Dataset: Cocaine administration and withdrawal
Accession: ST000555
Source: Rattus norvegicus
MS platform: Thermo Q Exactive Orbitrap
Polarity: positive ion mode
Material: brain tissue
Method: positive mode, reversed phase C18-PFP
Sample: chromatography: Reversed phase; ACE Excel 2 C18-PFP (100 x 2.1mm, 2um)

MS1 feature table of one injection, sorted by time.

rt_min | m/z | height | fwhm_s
3.74 | 806.7 | 3.7e4 | 2
3.74 | 444.0 | 3.5e4 | 2
3.74 | 793.8 | 3.5e4 | 2
3.74 | 411.1 | 3.4e4 | 2
3.74 | 833.7 | 3.4e4 | 2
3.74 | 190.1 | 3.3e4 | 5
3.75 | 361.2 | 9.1e4 | 3
3.75 | 918.1 | 5.0e4 | 4
3.75 | 290.0 | 5.0e4 | 3
3.75 | 725.1 | 4.7e4 | 3
3.75 | 399.1 | 4.0e4 | 2
3.75 | 562.5 | 4.0e4 | 7
3.75 | 321.1 | 4.0e4 | 4
3.75 | 400.8 | 3.5e4 | 3
3.75 | 794.3 | 7.7e4 | 5
3.75 | 161.1 | 7.3e4 | 3
3.75 | 360.2 | 5.3e4 | 4
3.75 | 924.1 | 4.8e4 | 3
3.75 | 345.3 | 4.2e4 | 2
3.75 | 954.2 | 3.6e4 | 3
3.75 | 346.2 | 3.6e4 | 2
3.75 | 915.1 | 3.5e4 | 3
3.75 | 816.6 | 3.4e4 | 4
3.76 | 377.1 | 1.5e5 | 2
3.76 | 376.1 | 9.2e4 | 3
3.76 | 798.2 | 3.6e4 | 2
3.76 | 562.2 | 3.3e4 | 7
3.77 | 954.7 | 5.5e4 | 2
3.77 | 375.2 | 5.6e4 | 2
3.77 | 276.2 | 4.1e4 | 3
3.78 | 749.2 | 4.9e4 | 4
3.78 | 795.1 | 4.6e4 | 2
3.78 | 504.4 | 4.4e4 | 3
3.78 | 661.0 | 4.2e4 | 3
3.78 | 831.9 | 3.7e4 | 2
3.78 | 330.0 | 3.5e4 | 4
3.79 | 874.2 | 1.3e5 | 4
3.79 | 438.3 | 8.4e4 | 2
3.79 | 584.5 | 7.2e4 | 3
3.79 | 436.9 | 8.8e4 | 3
3.79 | 800.1 | 4.6e4 | 2
3.79 | 275.3 | 4.1e4 | 4
3.80 | 852.5 | 1.5e5 | 3
3.80 | 891.3 | 7.0e4 | 4
3.80 | 428.3 | 5.7e4 | 2
3.80 | 882.7 | 5.0e4 | 3
3.80 | 313.2 | 5.0e4 | 2
3.80 | 902.2 | 4.0e4 | 3
3.80 | 609.3 | 3.6e4 | 3
3.81 | 888.7 | 1.2e5 | 2
3.81 | 710.6 | 9.7e4 | 3
3.81 | 893.6 | 6.6e4 | 2
3.81 | 934.5 | 5.2e4 | 3
3.81 | 908.9 | 4.1e4 | 3
3.81 | 911.3 | 4.0e4 | 5
3.81 | 851.1 | 3.7e4 | 3
3.81 | 905.9 | 3.6e4 | 4
3.81 | 914.3 | 3.4e4 | 3
3.81 | 894.2 | 7.1e4 | 3
3.81 | 823.9 | 5.1e4 | 2
3.81 | 928.2 | 4.9e4 | 2
3.81 | 843.5 | 4.7e4 | 2
3.81 | 910.8 | 4.6e4 | 2
3.81 | 878.5 | 4.2e4 | 4
3.81 | 909.9 | 4.0e4 | 3
3.82 | 896.8 | 1.6e5 | 3
3.82 | 899.0 | 1.5e5 | 2
3.82 | 893.2 | 7.6e4 | 2
3.82 | 832.8 | 5.6e4 | 2
3.82 | 871.5 | 5.0e4 | 2
3.82 | 940.2 | 4.1e4 | 2
3.82 | 838.8 | 3.6e4 | 3
3.82 | 842.6 | 3.3e4 | 3
3.83 | 879.3 | 7.9e4 | 2
3.83 | 946.9 | 5.8e4 | 2
3.83 | 881.6 | 5.1e4 | 4
3.83 | 846.4 | 5.0e4 | 2
3.83 | 864.8 | 4.1e4 | 3
3.83 | 955.4 | 3.9e4 | 4
3.83 | 341.0 | 1.5e5 | 2
3.83 | 165.1 | 6.5e4 | 4
3.83 | 606.5 | 5.6e4 | 4
3.83 | 460.4 | 5.5e4 | 3
3.83 | 851.8 | 3.4e4 | 7
3.84 | 873.5 | 1.0e5 | 4
3.84 | 869.8 | 4.4e4 | 4
3.84 | 744.9 | 3.6e4 | 4
3.85 | 875.7 | 8.1e4 | 3
3.85 | 858.7 | 7.5e4 | 4
3.85 | 930.1 | 7.4e4 | 4
3.85 | 862.7 | 6.1e4 | 3
3.85 | 458.7 | 5.2e4 | 3
3.85 | 211.1 | 4.9e4 | 4
3.85 | 193.2 | 4.3e4 | 4
3.85 | 863.1 | 4.2e4 | 4
3.85 | 228.0 | 1.0e5 | 3
3.85 | 876.2 | 6.0e4 | 2
3.85 | 95.2 | 3.3e4 | 2
3.86 | 317.2 | 3.8e4 | 4
3.86 | 351.1 | 3.5e4 | 2
